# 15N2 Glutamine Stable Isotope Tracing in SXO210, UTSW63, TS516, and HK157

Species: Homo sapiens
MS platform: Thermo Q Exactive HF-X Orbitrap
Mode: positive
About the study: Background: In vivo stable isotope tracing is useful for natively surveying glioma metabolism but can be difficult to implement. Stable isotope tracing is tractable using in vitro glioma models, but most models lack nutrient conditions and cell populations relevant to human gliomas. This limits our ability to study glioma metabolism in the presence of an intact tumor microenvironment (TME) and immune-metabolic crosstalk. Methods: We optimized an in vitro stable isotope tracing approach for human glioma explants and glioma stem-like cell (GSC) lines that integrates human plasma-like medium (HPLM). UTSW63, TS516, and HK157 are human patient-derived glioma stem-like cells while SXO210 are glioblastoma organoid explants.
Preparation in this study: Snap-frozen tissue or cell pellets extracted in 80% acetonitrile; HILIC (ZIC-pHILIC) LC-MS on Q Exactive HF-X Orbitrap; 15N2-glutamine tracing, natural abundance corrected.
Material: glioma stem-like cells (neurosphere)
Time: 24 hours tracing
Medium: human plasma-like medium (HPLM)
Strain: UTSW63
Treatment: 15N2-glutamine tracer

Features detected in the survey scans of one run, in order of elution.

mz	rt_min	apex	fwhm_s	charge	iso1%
85.076	11.20	2.5e4	27	-	-
148.096	11.20	2.2e4	25	-	-
357.007	11.20	2.1e4	8	-	-
201.071	11.22	2.4e4	14	-	-
97.065	11.22	1.9e4	12	-	-
218.936	11.24	2.4e4	41	-	-
200.967	11.26	3.6e4	9	-	-
164.128	11.26	2.4e4	9	-	-
193.001	11.28	9.4e4	226	-	-
203.150	11.28	6.5e4	15	-	-
224.825	11.28	5.5e4	23	-	-
118.065	11.28	2.5e4	18	-	-
165.990	11.28	2.4e4	46	-	-
376.992	11.28	2.4e4	20	-	-
262.977	11.28	2.3e4	14	-	-
290.883	11.30	2.7e4	16	-	-
396.914	11.30	2.4e4	18	-	-
89.079	11.30	2.1e4	9	-	-
304.898	11.32	8.5e4	97	-	-
80.954	11.32	2.5e4	54	-	-
230.915	11.33	3.3e4	56	-	-
298.186	11.35	9.9e4	20	1	26
250.891	11.35	5.6e4	27	-	-
96.927	11.35	2.6e4	26	-	-
241.091	11.35	2.1e4	22	-	-
337.886	11.37	3.0e4	22	-	-
370.121	11.37	2.3e4	12	-	-
142.026	11.39	2.3e4	7	-	-
546.975	11.39	2.0e4	13	-	-
266.865	11.41	5.6e4	26	-	-
510.837	11.41	2.3e4	8	-	-
178.035	11.41	2.2e4	27	-	-
321.912	11.41	2.0e4	12	-	-
524.992	11.43	7.2e4	19	-	-
546.962	11.43	2.6e4	18	-	-
234.909	11.43	2.6e4	9	-	-
122.057	11.45	4.0e4	12	-	-
146.980	11.45	2.3e4	16	-	-
122.106	11.47	6.7e4	27	-	-
400.886	11.47	3.0e4	48	-	-
